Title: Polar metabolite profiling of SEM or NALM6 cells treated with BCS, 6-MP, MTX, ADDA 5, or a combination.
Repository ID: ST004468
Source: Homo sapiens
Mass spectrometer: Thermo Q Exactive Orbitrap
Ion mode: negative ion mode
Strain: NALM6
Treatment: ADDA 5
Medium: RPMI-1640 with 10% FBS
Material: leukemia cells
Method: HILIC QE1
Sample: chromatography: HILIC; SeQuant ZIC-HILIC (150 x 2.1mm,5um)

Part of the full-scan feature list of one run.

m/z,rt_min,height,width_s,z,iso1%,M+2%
98.025,8.60,5.2e5,10,-,-,-
183.013,8.60,5.1e5,10,-,-,-
275.014,8.60,4.6e5,3,-,-,-
374.086,8.60,4.5e5,5,-,-,-
125.025,8.60,4.5e5,10,-,-,-
580.066,8.60,4.3e5,8,1,39,-
108.022,8.60,4.1e5,11,-,-,-
209.031,8.63,3.8e6,10,-,-,-
244.059,8.63,3.5e6,3,-,-,-
119.035,8.63,2.7e6,10,-,-,-
175.033,8.63,2.3e6,10,-,-,-
163.025,8.63,2.2e6,10,-,-,-
161.009,8.63,2.1e6,10,-,-,-
74.025,8.63,1.6e6,11,-,-,-
88.004,8.63,1.6e6,11,-,-,-
104.035,8.63,1.4e6,11,-,-,-
83.014,8.63,1.4e6,10,-,-,-
337.042,8.63,1.3e6,3,-,-,-
130.023,8.63,1.2e6,16,-,-,-
229.977,8.63,1.1e6,6,-,-,-
339.057,8.63,1.1e6,3,-,-,-
148.033,8.63,1.1e6,10,-,-,-
349.042,8.63,1.1e6,4,-,-,-
262.018,8.63,8.7e5,5,1,13,-
133.014,8.63,8.6e5,10,-,-,-
102.020,8.63,8.6e5,10,-,-,-
166.015,8.63,8.2e5,10,-,-,-
329.112,8.63,7.8e5,3,1,15,-
353.009,8.63,7.5e5,5,1,6,-
310.023,8.63,7.4e5,15,-,-,-
383.048,8.63,6.2e5,3,1,20,-
162.041,8.63,5.6e5,10,-,-,-
206.031,8.63,5.5e5,10,-,-,-
350.976,8.63,5.1e5,3,-,-,-
72.993,8.63,5.0e5,6,-,-,-
108.043,8.63,4.5e5,6,-,-,-
153.020,8.63,4.3e5,10,-,-,-
277.057,8.71,7.5e6,3,-,-,-
309.019,8.71,7.5e6,3,-,-,-
306.986,8.71,7.3e6,3,1,13,8
381.982,8.71,5.7e6,3,1,14,7
182.059,8.71,5.3e6,10,-,-,-
106.996,8.71,3.6e6,10,1,7,-
123.999,8.71,3.2e6,11,1,9,-
244.059,8.71,3.0e6,3,1,8,-
192.023,8.71,2.9e6,10,-,-,-
155.993,8.71,2.5e6,5,-,-,-
110.025,8.71,2.4e6,11,-,-,-
89.025,8.71,2.2e6,10,-,-,-
85.030,8.71,2.2e6,10,-,-,-
190.036,8.71,2.2e6,10,-,-,-
323.063,8.71,2.1e6,5,-,-,-
331.073,8.71,2.0e6,4,1,11,-
335.017,8.71,1.8e6,3,-,-,-
320.063,8.71,1.8e6,9,1,13,-
88.988,8.71,1.6e6,11,-,-,-
80.965,8.71,1.5e6,10,-,-,-
337.042,8.71,1.3e6,3,-,-,-
130.015,8.71,1.2e6,10,-,-,-
100.041,8.71,1.1e6,10,-,-,-
126.020,8.71,1.1e6,10,-,-,-
138.986,8.71,1.1e6,11,-,-,-
259.985,8.71,1.1e6,3,-,-,-
174.041,8.71,1.0e6,11,-,-,-
118.051,8.71,1.0e6,5,-,-,-
335.063,8.71,9.5e5,3,-,-,-
382.966,8.71,9.4e5,3,-,-,-
352.014,8.71,9.2e5,3,-,-,-
160.025,8.71,8.9e5,10,-,-,-
140.965,8.71,8.8e5,5,-,-,-
325.998,8.71,8.6e5,3,-,-,-
122.025,8.71,8.5e5,11,-,-,-
261.062,8.71,8.2e5,3,-,-,-
169.014,8.71,8.1e5,10,-,-,-
129.031,8.71,7.8e5,10,-,-,-
290.991,8.71,7.8e5,3,-,-,-
134.047,8.71,7.6e5,10,-,-,-
426.938,8.71,7.2e5,3,-,-,-
144.030,8.71,6.9e5,10,-,-,-
167.005,8.71,6.9e5,10,-,-,-
293.176,8.71,6.9e5,3,-,-,-
83.025,8.71,6.8e5,10,-,-,-
308.024,8.71,6.8e5,3,-,-,-
185.987,8.71,6.5e5,15,-,-,-
86.025,8.71,6.5e5,11,-,-,-
110.991,8.71,6.5e5,8,-,-,-
170.010,8.71,6.4e5,10,-,-,-
534.960,8.71,6.3e5,3,1,34,-
563.950,8.71,6.2e5,3,1,28,-
85.004,8.71,6.1e5,10,-,-,-
398.002,8.71,6.0e5,3,-,-,-
300.050,8.71,5.9e5,9,-,-,-
278.999,8.71,5.7e5,4,-,-,-
168.984,8.71,5.5e5,10,-,-,-
390.050,8.71,5.5e5,3,-,-,-
114.020,8.71,5.4e5,11,-,-,-
302.052,8.71,5.4e5,3,-,-,-
245.031,8.71,5.4e5,3,-,-,-
259.046,8.71,5.2e5,3,-,-,-
335.965,8.71,5.0e5,3,-,-,-
